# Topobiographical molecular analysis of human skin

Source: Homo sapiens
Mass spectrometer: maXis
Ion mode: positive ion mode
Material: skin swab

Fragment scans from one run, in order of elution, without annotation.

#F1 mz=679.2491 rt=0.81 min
365.133 : 999, 337.102 : 764, 366.138 : 414, 338.108 : 142, 367.137 : 81,
396.854 : 59, 105.033 : 50, 647.487 : 50, 337.159 : 48, 310.924 : 46,
368.139 : 46, 116.080 : 44, 227.126 : 44, 243.095 : 44, 267.091 : 44,
300.089 : 44, 144.065 : 42, 222.035 : 42, 339.108 : 42, 444.517 : 42,
445.070 : 42, 333.204 : 33

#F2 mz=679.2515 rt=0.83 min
365.134 : 999, 337.103 : 565, 366.138 : 211, 338.104 : 131, 339.109 : 61,
367.138 : 52, 275.098 : 38, 385.042 : 36, 224.057 : 35, 441.926 : 35,
363.182 : 33, 130.064 : 32, 139.034 : 32, 242.079 : 32, 364.931 : 30,
585.953 : 30, 670.633 : 30, 250.025 : 29, 314.168 : 29, 319.181 : 29,
489.035 : 29, 587.055 : 29, 340.116 : 27

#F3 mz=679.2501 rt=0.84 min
365.133 : 999, 337.103 : 537, 366.137 : 281, 338.104 : 178, 367.133 : 89,
447.052 : 54, 477.092 : 49, 339.123 : 47, 465.508 : 47, 257.994 : 44,
304.995 : 44, 338.186 : 44, 280.096 : 42, 362.751 : 40, 486.124 : 40,
195.994 : 38, 238.075 : 38, 511.593 : 38, 244.004 : 36, 524.021 : 36,
127.082 : 34, 340.107 : 34, 341.936 : 34, 368.140 : 34, 485.839 : 34,
645.223 : 34

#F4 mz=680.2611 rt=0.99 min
365.135 : 999, 337.103 : 374, 366.136 : 327, 338.105 : 174, 339.111 : 84,
367.133 : 83, 365.192 : 54, 473.517 : 41, 301.010 : 38, 435.053 : 38,
492.064 : 38, 528.888 : 38, 458.104 : 37, 460.247 : 37, 259.946 : 33,
430.078 : 33, 516.064 : 33, 530.141 : 33, 257.978 : 32, 298.930 : 32,
303.020 : 32, 397.227 : 32, 490.887 : 32, 234.974 : 30, 368.144 : 30,
536.996 : 30, 567.059 : 30

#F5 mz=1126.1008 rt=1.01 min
205.095 : 999, 188.069 : 670, 922.007 : 350, 206.098 : 206, 189.073 : 123,
146.058 : 102, 923.028 : 102, 147.061 : 81, 520.350 : 81, 433.924 : 75,
924.466 : 75, 187.782 : 72, 789.987 : 72, 878.010 : 72, 118.064 : 69,
317.061 : 69, 207.102 : 63, 599.428 : 63, 170.063 : 60, 144.084 : 57,
159.089 : 57, 185.187 : 57, 392.892 : 57, 910.993 : 57, 931.637 : 57,
677.973 : 51, 924.001 : 51

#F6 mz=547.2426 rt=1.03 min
205.095 : 999, 188.070 : 646, 146.059 : 272, 337.102 : 206, 365.136 : 113,
206.099 : 108, 118.066 : 94, 189.074 : 93, 338.106 : 89, 144.080 : 85,
231.167 : 57, 261.103 : 53, 187.948 : 47, 188.131 : 47, 129.102 : 45,
115.955 : 43, 147.061 : 43, 370.115 : 43, 160.076 : 42, 508.979 : 42,
170.056 : 40, 327.943 : 40, 526.998 : 40, 142.065 : 38, 185.089 : 38,
186.920 : 38, 261.137 : 38, 302.042 : 38

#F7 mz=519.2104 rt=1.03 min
188.068 : 999, 146.060 : 854, 205.096 : 846, 206.096 : 184, 189.072 : 168,
207.101 : 153, 365.131 : 149, 170.058 : 141, 337.105 : 141, 498.499 : 133,
159.088 : 129, 143.071 : 102, 144.078 : 94, 510.501 : 94, 120.072 : 90,
508.011 : 90, 132.077 : 86, 177.109 : 86, 309.125 : 86, 375.123 : 86,
507.482 : 86, 97.861 : 82, 145.083 : 82, 190.073 : 82, 118.064 : 78,
119.067 : 78, 205.173 : 74, 215.054 : 74

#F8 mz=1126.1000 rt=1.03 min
205.096 : 999, 188.069 : 904, 922.011 : 500, 189.074 : 307, 118.065 : 172,
206.097 : 170, 146.058 : 130, 789.978 : 114, 130.065 : 102, 923.004 : 98,
144.080 : 63, 207.106 : 58, 574.903 : 51, 834.078 : 51, 956.124 : 51,
115.052 : 49, 145.078 : 49, 453.948 : 49, 609.011 : 49, 119.074 : 46,
133.081 : 46, 319.949 : 46, 528.842 : 46, 677.979 : 46, 824.055 : 46,
188.033 : 44, 874.115 : 44, 923.110 : 44

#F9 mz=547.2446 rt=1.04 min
205.095 : 999, 188.068 : 554, 337.103 : 239, 206.097 : 187, 146.056 : 186,
365.133 : 117, 189.073 : 94, 144.079 : 80, 338.104 : 63, 147.062 : 61,
159.090 : 49, 163.069 : 44, 170.056 : 44, 366.135 : 34, 205.033 : 32,
383.094 : 31, 374.084 : 30, 231.168 : 28, 413.273 : 28, 249.033 : 27,
356.995 : 27, 508.981 : 27, 116.052 : 26, 187.774 : 26, 223.105 : 26,
255.001 : 26, 257.915 : 26, 367.096 : 26

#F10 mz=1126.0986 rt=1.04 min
205.096 : 999, 188.069 : 858, 922.005 : 424, 206.099 : 204, 923.011 : 191,
146.059 : 172, 189.074 : 132, 789.997 : 80, 159.090 : 78, 207.101 : 71,
944.012 : 52, 565.941 : 48, 171.070 : 44, 804.538 : 44, 209.076 : 42,
319.935 : 42, 791.676 : 42, 915.637 : 42, 190.075 : 40, 204.050 : 40,
371.099 : 40, 761.038 : 40, 924.073 : 40, 143.068 : 38, 279.136 : 38,
350.977 : 38, 433.946 : 38, 535.962 : 38

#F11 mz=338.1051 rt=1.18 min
338.106 : 999, 188.067 : 363, 117.069 : 208, 118.062 : 184, 175.065 : 106,
150.990 : 102, 205.097 : 102, 250.960 : 98, 324.127 : 98, 331.224 : 94,
143.074 : 90, 146.909 : 90, 189.083 : 90, 218.036 : 90, 244.087 : 90,
144.076 : 86, 191.052 : 86, 233.052 : 86, 323.086 : 86, 201.011 : 82,
211.969 : 82, 240.239 : 82, 328.678 : 82, 132.073 : 78, 187.064 : 78,
146.057 : 73

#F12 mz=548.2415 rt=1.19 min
205.096 : 999, 188.069 : 891, 146.058 : 793, 337.100 : 510, 144.078 : 295,
206.098 : 283, 189.073 : 200, 118.063 : 194, 233.085 : 184, 338.110 : 105,
526.989 : 101, 115.039 : 95, 145.045 : 83, 252.973 : 83, 147.061 : 77,
382.078 : 77, 366.127 : 74, 170.057 : 71, 205.133 : 71, 323.218 : 71,
329.125 : 71, 538.482 : 71, 133.081 : 68, 507.155 : 68, 509.989 : 68,
145.088 : 65, 319.967 : 65, 320.102 : 65

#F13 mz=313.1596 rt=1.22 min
149.059 : 999, 105.031 : 259, 313.163 : 176, 177.090 : 99, 157.082 : 45,
239.993 : 45, 181.046 : 43, 295.188 : 43, 311.068 : 41, 78.945 : 40,
177.048 : 40, 200.146 : 40, 189.059 : 38, 213.004 : 38, 254.205 : 38,
273.024 : 38, 274.047 : 38, 164.078 : 36, 233.067 : 36, 267.185 : 36,
284.915 : 36, 311.261 : 36, 106.034 : 34, 115.075 : 34, 134.074 : 34,
150.060 : 34, 211.090 : 34, 226.001 : 34

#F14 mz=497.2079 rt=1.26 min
337.105 : 999, 365.133 : 335, 338.111 : 130, 284.087 : 91, 422.276 : 88,
395.116 : 81, 218.838 : 72, 291.045 : 72, 339.100 : 72, 388.078 : 72,
158.971 : 68, 229.123 : 68, 315.096 : 68, 469.213 : 68, 157.085 : 65,
441.166 : 65, 495.240 : 65, 105.034 : 62, 205.090 : 62, 331.076 : 62,
321.109 : 49

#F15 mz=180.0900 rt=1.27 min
178.090 : 999, 143.107 : 851, 171.088 : 592, 149.059 : 370, 157.971 : 333,
164.134 : 333, 105.035 : 321, 139.961 : 308, 109.040 : 296, 167.084 : 296,
95.050 : 284, 180.091 : 271, 140.041 : 259, 141.961 : 259, 127.050 : 247,
152.113 : 247, 159.966 : 247, 173.047 : 247, 178.062 : 247, 147.051 : 234,
153.091 : 234, 161.093 : 234, 177.000 : 234, 165.090 : 160

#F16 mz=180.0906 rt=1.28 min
180.090 : 999, 141.958 : 927, 143.107 : 670, 159.964 : 453, 171.083 : 453,
178.092 : 434, 163.130 : 230, 173.089 : 230, 97.971 : 197, 123.009 : 197,
165.087 : 184, 82.063 : 171, 118.052 : 171, 117.065 : 158, 118.944 : 158,
162.079 : 158, 150.014 : 151, 99.943 : 145, 173.042 : 145, 178.057 : 138,
105.031 : 131, 166.050 : 131, 156.050 : 125, 158.971 : 125, 144.106 : 112

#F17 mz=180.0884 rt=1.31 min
143.105 : 999, 171.083 : 919, 178.098 : 573, 141.957 : 426, 135.082 : 386,
109.040 : 373, 119.087 : 360, 144.115 : 346, 97.965 : 306, 139.071 : 306,
147.082 : 306, 155.070 : 306, 168.070 : 306, 133.067 : 293, 145.021 : 280,
157.973 : 280, 160.945 : 280, 128.052 : 266, 147.029 : 266, 161.061 : 266,
91.028 : 253, 139.966 : 253, 159.968 : 253, 177.979 : 226

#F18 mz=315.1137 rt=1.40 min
149.058 : 999, 105.033 : 359, 177.090 : 206, 150.061 : 117, 313.157 : 88,
297.042 : 80, 123.044 : 40, 128.043 : 40, 105.072 : 37, 145.064 : 37,
155.070 : 37, 157.129 : 37, 180.087 : 37, 295.154 : 37, 124.043 : 35,
222.880 : 35, 253.049 : 35, 116.071 : 34, 151.063 : 34, 178.091 : 34,
235.081 : 34, 272.043 : 34, 106.036 : 32, 144.079 : 32, 163.074 : 31,
173.131 : 31, 148.985 : 24, 183.098 : 23

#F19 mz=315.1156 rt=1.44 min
149.059 : 999, 177.089 : 616, 105.032 : 351, 150.062 : 227, 313.164 : 179,
178.091 : 106, 110.072 : 63, 100.120 : 59, 300.141 : 59, 229.024 : 57,
126.947 : 54, 157.081 : 52, 179.080 : 52, 261.259 : 52, 222.129 : 50,
285.066 : 50, 292.101 : 50, 306.989 : 50, 106.034 : 48, 183.101 : 48,
313.214 : 48, 124.948 : 45, 138.030 : 43, 143.102 : 43, 207.008 : 43

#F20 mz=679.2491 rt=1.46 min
365.132 : 999, 337.102 : 491, 366.138 : 353, 338.109 : 115, 367.140 : 88,
217.082 : 55, 274.106 : 55, 336.167 : 55, 353.899 : 55, 558.729 : 53,
504.035 : 51, 590.128 : 51, 313.193 : 48, 435.210 : 48, 520.105 : 48,
152.980 : 46, 295.947 : 46, 340.123 : 46, 160.991 : 44, 254.018 : 44,
497.309 : 44

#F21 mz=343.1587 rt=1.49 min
163.074 : 999, 105.032 : 444, 183.095 : 287, 164.076 : 143, 181.084 : 118,
211.053 : 53, 327.083 : 42, 343.162 : 39, 162.186 : 32, 233.081 : 32,
328.123 : 31, 106.037 : 29, 215.024 : 29, 302.069 : 28, 125.094 : 27,
163.122 : 27, 182.095 : 27, 229.168 : 27, 184.100 : 18

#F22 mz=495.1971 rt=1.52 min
337.102 : 999, 338.107 : 359, 199.096 : 107, 110.070 : 95, 172.013 : 95,
232.985 : 84, 232.042 : 80, 343.102 : 80, 355.131 : 80, 356.087 : 80,
120.083 : 76, 170.052 : 76, 268.989 : 76, 303.090 : 76, 458.125 : 76,
105.033 : 72, 160.990 : 72, 167.068 : 72, 359.094 : 72, 339.110 : 69,
337.171 : 61, 453.274 : 53

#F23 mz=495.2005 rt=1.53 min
337.103 : 999, 338.108 : 187, 321.098 : 102, 339.115 : 83, 371.757 : 75,
434.148 : 75, 317.199 : 72, 324.112 : 72, 393.112 : 69, 195.065 : 67,
200.037 : 64, 261.046 : 64, 409.029 : 61, 456.305 : 61, 150.990 : 56,
269.103 : 56, 415.107 : 56, 267.058 : 53, 481.143 : 53, 365.134 : 51,
440.681 : 51

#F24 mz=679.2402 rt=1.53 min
365.133 : 999, 337.102 : 727, 338.105 : 162, 366.137 : 161, 623.555 : 39,
363.656 : 37, 368.159 : 35, 427.163 : 35, 435.106 : 35, 504.936 : 35,
531.643 : 35, 587.517 : 34, 163.068 : 32, 261.004 : 32, 335.201 : 32,
383.094 : 32, 439.113 : 32, 654.034 : 32, 209.055 : 31, 295.198 : 31,
481.309 : 31, 323.250 : 30, 330.168 : 30, 341.183 : 30, 367.141 : 30,
382.130 : 30, 528.672 : 30, 105.030 : 28

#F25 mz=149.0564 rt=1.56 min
149.059 : 999, 105.032 : 506, 106.034 : 95, 117.034 : 62, 124.990 : 60,
146.040 : 60, 130.098 : 53, 130.006 : 51, 111.014 : 49, 135.045 : 49,
119.045 : 46, 129.935 : 46, 141.085 : 46, 128.962 : 44, 132.005 : 44,
113.963 : 42

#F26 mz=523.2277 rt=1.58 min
365.135 : 999, 366.135 : 357, 337.095 : 168, 499.001 : 106, 311.103 : 98,
227.125 : 95, 229.162 : 95, 480.481 : 95, 494.095 : 91, 366.186 : 87,
442.482 : 87, 445.889 : 87, 234.980 : 84, 444.102 : 84, 513.150 : 84,
232.055 : 80, 507.484 : 80, 383.047 : 77, 120.065 : 73, 199.076 : 73,
340.941 : 73, 386.146 : 73, 505.495 : 73, 143.105 : 69, 233.043 : 69,
245.095 : 69, 362.970 : 69, 363.095 : 69

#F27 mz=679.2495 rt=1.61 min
365.136 : 999, 337.102 : 586, 366.135 : 354, 338.105 : 109, 383.095 : 75,
564.789 : 68, 336.185 : 62, 598.070 : 58, 339.119 : 54, 123.042 : 48,
268.148 : 48, 419.026 : 48, 581.634 : 48, 370.088 : 46, 492.457 : 46,
105.029 : 44, 197.011 : 44, 285.063 : 42, 498.049 : 42, 393.901 : 40,
603.069 : 40, 660.549 : 40, 257.008 : 38, 290.981 : 38, 348.987 : 38,
359.992 : 38, 594.143 : 38, 303.066 : 36

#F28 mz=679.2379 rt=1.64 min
365.134 : 999, 337.103 : 423, 366.138 : 318, 383.089 : 71, 338.108 : 69,
675.631 : 57, 367.164 : 55, 125.044 : 53, 105.031 : 51, 216.035 : 51,
328.898 : 51, 482.536 : 49, 364.809 : 44, 371.087 : 44, 405.976 : 44,
217.071 : 40, 241.075 : 40, 207.020 : 38, 510.716 : 38, 659.037 : 38,
339.116 : 36, 651.574 : 30

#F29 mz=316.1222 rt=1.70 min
149.058 : 999, 105.032 : 432, 177.087 : 310, 150.061 : 212, 106.035 : 131,
314.161 : 79, 141.000 : 59, 116.069 : 55, 153.000 : 55, 178.096 : 52,
149.005 : 48, 211.145 : 48, 229.042 : 48, 298.088 : 48, 152.042 : 46,
104.962 : 44, 293.033 : 44, 247.101 : 41, 281.175 : 41, 304.188 : 41

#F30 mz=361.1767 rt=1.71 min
163.074 : 999, 105.032 : 469, 164.077 : 187, 165.080 : 96, 321.112 : 80,
106.036 : 73, 181.049 : 69, 147.022 : 51, 259.100 : 44, 148.015 : 42,
199.060 : 42, 160.991 : 40, 184.103 : 40, 218.961 : 40, 123.042 : 38,
261.127 : 38, 250.082 : 36, 125.019 : 35

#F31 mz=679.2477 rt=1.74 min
365.135 : 999, 337.104 : 517, 366.138 : 276, 338.110 : 231, 474.118 : 51,
331.195 : 43, 467.539 : 41, 109.100 : 38, 542.156 : 38, 590.988 : 38,
134.962 : 36, 265.084 : 36, 366.825 : 36, 219.094 : 33, 303.076 : 33,
335.165 : 33, 580.508 : 33, 329.035 : 31, 393.128 : 31, 396.993 : 31,
427.152 : 31, 367.139 : 30

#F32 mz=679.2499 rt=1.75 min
365.134 : 999, 337.101 : 650, 366.139 : 356, 338.103 : 63, 455.050 : 44,
367.141 : 42, 444.203 : 41, 190.912 : 39, 290.039 : 39, 348.096 : 39,
217.106 : 37, 577.064 : 37, 204.010 : 35, 255.062 : 35, 335.173 : 35,
368.140 : 35, 378.941 : 35, 668.941 : 35, 191.011 : 33, 211.987 : 33,
515.159 : 33, 539.554 : 33, 581.049 : 33, 676.666 : 33, 339.102 : 30

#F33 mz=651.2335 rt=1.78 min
337.102 : 999, 338.103 : 174, 339.104 : 157, 365.145 : 55, 210.037 : 49,
355.000 : 49, 467.062 : 45, 416.048 : 42, 110.066 : 40, 161.092 : 40,
306.878 : 40, 105.033 : 38, 231.044 : 38, 309.006 : 38, 337.196 : 38,
447.128 : 38, 491.196 : 38, 291.928 : 36, 467.286 : 36, 591.146 : 28

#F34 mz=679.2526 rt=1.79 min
337.103 : 999, 365.133 : 976, 366.136 : 286, 367.137 : 164, 338.105 : 162,
674.800 : 55, 519.049 : 53, 560.545 : 53, 110.068 : 51, 356.124 : 51,
419.099 : 49, 520.926 : 49, 195.087 : 47, 313.161 : 47, 335.188 : 47,
439.109 : 47, 497.717 : 47, 508.087 : 47, 587.513 : 47, 322.008 : 45,
489.074 : 45, 505.737 : 45, 163.082 : 43, 183.066 : 43, 251.042 : 43,
447.002 : 43, 464.912 : 43, 474.032 : 43

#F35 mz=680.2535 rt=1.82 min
365.134 : 999, 337.103 : 529, 366.138 : 273, 338.104 : 142, 367.134 : 101,
339.102 : 80, 365.000 : 62, 522.202 : 49, 251.045 : 47, 295.171 : 45,
305.125 : 45, 336.047 : 45, 498.054 : 45, 273.031 : 43, 585.414 : 43,
614.834 : 43, 123.053 : 41, 197.098 : 41, 315.060 : 41, 321.099 : 41,
573.154 : 41, 593.281 : 39, 261.095 : 37, 286.141 : 37, 295.916 : 37,
335.176 : 37, 453.118 : 37, 285.053 : 36

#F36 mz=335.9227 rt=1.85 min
331.674 : 999, 334.092 : 892, 129.099 : 749, 149.057 : 714, 313.200 : 642,
209.075 : 535, 307.181 : 500, 110.075 : 482, 307.129 : 446, 323.837 : 446,
150.064 : 428, 325.145 : 428, 329.049 : 428, 116.065 : 410, 155.043 : 410,
159.117 : 410, 236.155 : 410, 240.101 : 410, 263.084 : 410, 277.110 : 410,
141.088 : 392, 145.050 : 392, 195.124 : 392, 292.169 : 392, 102.053 : 375,
181.102 : 375, 253.103 : 375, 257.012 : 375

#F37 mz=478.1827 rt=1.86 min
176.101 : 999, 321.108 : 197, 159.074 : 177, 177.102 : 160, 105.033 : 140,
362.138 : 123, 471.805 : 119, 165.060 : 111, 285.080 : 111, 136.946 : 107,
225.106 : 107, 273.159 : 103, 425.190 : 103, 113.073 : 99, 232.067 : 99,
292.985 : 99, 298.081 : 99, 322.110 : 99, 158.811 : 95, 373.101 : 95,
424.133 : 95, 130.046 : 90, 217.065 : 90, 229.099 : 90, 231.102 : 90,
163.079 : 86, 194.109 : 86, 263.197 : 86

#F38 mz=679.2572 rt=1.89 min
365.134 : 999, 337.102 : 552, 366.138 : 228, 338.107 : 126, 367.136 : 58,
321.138 : 57, 407.167 : 55, 361.177 : 53, 337.194 : 49, 215.136 : 47,
477.127 : 47, 222.064 : 45, 322.161 : 45, 552.576 : 45, 656.351 : 45,
671.978 : 45, 164.032 : 43, 223.049 : 43, 335.009 : 43, 343.125 : 43,
367.199 : 43, 371.045 : 43, 433.992 : 43, 635.137 : 43, 463.135 : 41,
505.098 : 41, 546.173 : 41, 237.100 : 40

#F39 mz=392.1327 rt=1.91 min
303.086 : 999, 151.038 : 305, 304.086 : 226, 123.044 : 179, 177.087 : 173,
251.048 : 169, 119.046 : 143, 233.083 : 126, 231.059 : 100, 124.047 : 96,
139.048 : 93, 347.208 : 90, 320.035 : 86, 147.040 : 83, 210.152 : 83,
228.032 : 83, 261.104 : 80, 380.208 : 80, 119.024 : 76, 213.108 : 76,
258.049 : 76, 313.094 : 76, 220.078 : 73, 167.033 : 70, 195.093 : 70,
205.085 : 70, 267.062 : 70, 173.063 : 66

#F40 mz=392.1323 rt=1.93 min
303.086 : 999, 151.036 : 246, 304.087 : 144, 123.041 : 94, 195.124 : 85,
147.042 : 83, 251.047 : 79, 196.133 : 63, 345.102 : 63, 377.182 : 61,
274.156 : 59, 181.054 : 57, 193.083 : 57, 120.076 : 55, 139.036 : 55,
195.066 : 55, 129.102 : 52, 171.044 : 52, 144.048 : 50, 177.088 : 50,
181.081 : 50, 218.088 : 50, 228.080 : 50, 261.130 : 50, 133.033 : 48,
153.054 : 48, 163.042 : 48, 259.017 : 48

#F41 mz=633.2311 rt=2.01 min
291.084 : 999, 139.038 : 557, 337.102 : 320, 147.040 : 236, 163.068 : 177,
207.061 : 156, 292.089 : 156, 366.134 : 152, 344.986 : 131, 219.035 : 122,
343.099 : 110, 537.298 : 110, 298.985 : 101, 348.092 : 101, 123.044 : 97,
338.109 : 97, 182.045 : 93, 198.068 : 93, 247.057 : 93, 544.279 : 93,
153.049 : 89, 200.054 : 89, 269.097 : 89, 292.118 : 89, 367.080 : 89,
445.117 : 89, 536.952 : 89, 96.083 : 84

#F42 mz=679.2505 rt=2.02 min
365.133 : 999, 337.103 : 446, 366.136 : 212, 338.107 : 111, 367.135 : 55,
339.107 : 52, 298.109 : 40, 367.252 : 38, 164.088 : 37, 170.055 : 37,
262.069 : 37, 670.597 : 35, 151.002 : 34, 210.992 : 34, 159.047 : 32,
223.976 : 32, 280.183 : 32, 341.007 : 32, 591.143 : 32, 105.031 : 31,
175.040 : 31, 273.093 : 31, 345.002 : 31, 386.037 : 31, 492.510 : 31,
550.722 : 31, 603.528 : 31, 675.389 : 31

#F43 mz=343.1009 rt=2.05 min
163.074 : 999, 105.032 : 468, 181.048 : 178, 106.035 : 145, 193.049 : 91,
325.087 : 81, 343.102 : 69, 289.088 : 59, 191.033 : 54, 252.977 : 54,
284.194 : 54, 327.126 : 52, 111.042 : 50, 144.105 : 50, 149.027 : 50,
215.057 : 50, 251.095 : 50, 266.078 : 50, 156.089 : 48, 204.081 : 48,
205.122 : 48, 127.037 : 46, 171.104 : 46, 244.100 : 46, 309.069 : 46,
95.073 : 44, 123.004 : 44, 135.040 : 44

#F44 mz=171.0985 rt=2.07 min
171.098 : 999, 141.052 : 121, 169.048 : 112, 125.059 : 48, 109.027 : 30,
126.025 : 26, 111.005 : 25, 151.035 : 20, 142.057 : 19, 151.074 : 19,
143.056 : 17, 154.025 : 15, 127.073 : 15, 122.032 : 13, 127.036 : 12,
155.105 : 12, 121.052 : 11, 159.019 : 11, 95.044 : 10, 130.008 : 10,
155.026 : 10, 130.965 : 10, 113.962 : 9, 139.003 : 9, 140.044 : 9,
155.070 : 9, 155.970 : 9, 93.069 : 9

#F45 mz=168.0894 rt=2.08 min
168.089 : 999, 149.116 : 719, 131.105 : 289, 117.088 : 163, 150.121 : 120,
126.031 : 109, 121.049 : 99, 139.072 : 94, 141.053 : 91, 151.073 : 90,
111.007 : 87, 166.141 : 87, 125.058 : 84, 105.033 : 72, 98.032 : 66,
109.063 : 64, 151.033 : 63, 147.029 : 58, 118.093 : 57, 111.042 : 49,
109.026 : 48, 152.047 : 43, 107.052 : 40, 144.916 : 40, 151.129 : 40,
111.077 : 37, 132.108 : 37, 148.032 : 37

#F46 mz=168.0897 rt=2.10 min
168.089 : 999, 149.115 : 603, 150.121 : 235, 131.105 : 153, 117.090 : 131,
103.040 : 67, 107.087 : 60, 132.112 : 60, 121.049 : 59, 141.056 : 57,
111.005 : 53, 166.073 : 41, 153.044 : 38, 105.033 : 35, 139.067 : 35,
141.963 : 34, 159.084 : 34, 115.052 : 33, 148.077 : 33, 96.996 : 31,
106.036 : 31, 116.009 : 31, 123.079 : 31, 132.063 : 31, 141.087 : 31,
149.008 : 30, 121.107 : 29, 133.017 : 29

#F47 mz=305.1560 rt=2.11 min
305.156 : 999, 137.059 : 598, 122.036 : 124, 138.061 : 104, 94.041 : 53,
167.068 : 38, 152.062 : 37, 273.111 : 36, 241.083 : 35, 274.115 : 33,
181.065 : 29, 253.085 : 27, 149.060 : 26, 271.095 : 25, 163.041 : 21,
111.077 : 19, 280.080 : 19, 154.069 : 18, 136.075 : 18, 139.062 : 18,
286.202 : 18, 200.071 : 17, 244.125 : 17, 195.146 : 16, 216.120 : 16,
123.042 : 16, 166.035 : 16, 182.073 : 16

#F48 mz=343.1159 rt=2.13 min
163.073 : 999, 105.032 : 419, 164.077 : 203, 341.154 : 73, 193.046 : 64,
341.263 : 62, 171.100 : 61, 183.060 : 57, 217.021 : 52, 239.085 : 50,
184.136 : 48, 194.048 : 46, 149.091 : 45, 183.104 : 45, 201.121 : 45,
209.153 : 45, 251.099 : 45, 341.182 : 45, 165.052 : 43, 123.046 : 41,
137.055 : 41, 162.949 : 41, 165.080 : 41, 97.026 : 39, 163.038 : 39,
166.055 : 39, 228.104 : 39, 274.077 : 39

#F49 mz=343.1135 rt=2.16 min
163.075 : 999, 105.032 : 413, 185.079 : 323, 181.049 : 169, 164.077 : 158,
153.055 : 84, 184.070 : 80, 199.056 : 80, 125.058 : 78, 341.191 : 78,
182.050 : 76, 123.041 : 74, 165.082 : 68, 327.085 : 65, 341.157 : 65,
97.032 : 57, 120.065 : 57, 325.084 : 57, 262.018 : 51, 170.060 : 48,
172.096 : 48, 211.061 : 48, 239.999 : 46, 110.043 : 42, 112.018 : 42,
127.034 : 42, 165.114 : 42, 147.039 : 40

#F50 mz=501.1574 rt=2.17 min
501.157 : 999, 283.151 : 66, 154.062 : 64, 281.142 : 48, 185.078 : 46,
448.895 : 46, 471.127 : 46, 237.027 : 45, 347.069 : 45, 285.172 : 43,
412.984 : 43, 432.124 : 43, 211.052 : 41, 323.129 : 41, 324.123 : 41,
129.104 : 39, 292.121 : 39, 298.023 : 39, 116.037 : 37, 152.962 : 37,
184.071 : 37, 241.134 : 37, 351.100 : 37, 405.027 : 37, 441.170 : 37,
125.057 : 36, 187.080 : 36, 223.022 : 36

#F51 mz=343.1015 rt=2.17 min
163.075 : 999, 105.032 : 622, 181.045 : 221, 164.077 : 129, 106.036 : 109,
185.081 : 106, 193.077 : 69, 206.085 : 69, 288.210 : 66, 171.101 : 60,
272.118 : 60, 327.088 : 60, 182.078 : 58, 123.011 : 55, 154.061 : 55,
184.064 : 55, 317.093 : 55, 341.192 : 55, 236.091 : 53, 298.054 : 53,
298.112 : 53, 324.156 : 53, 139.038 : 51, 141.102 : 51, 165.076 : 51,
297.148 : 51, 126.057 : 49, 245.024 : 49
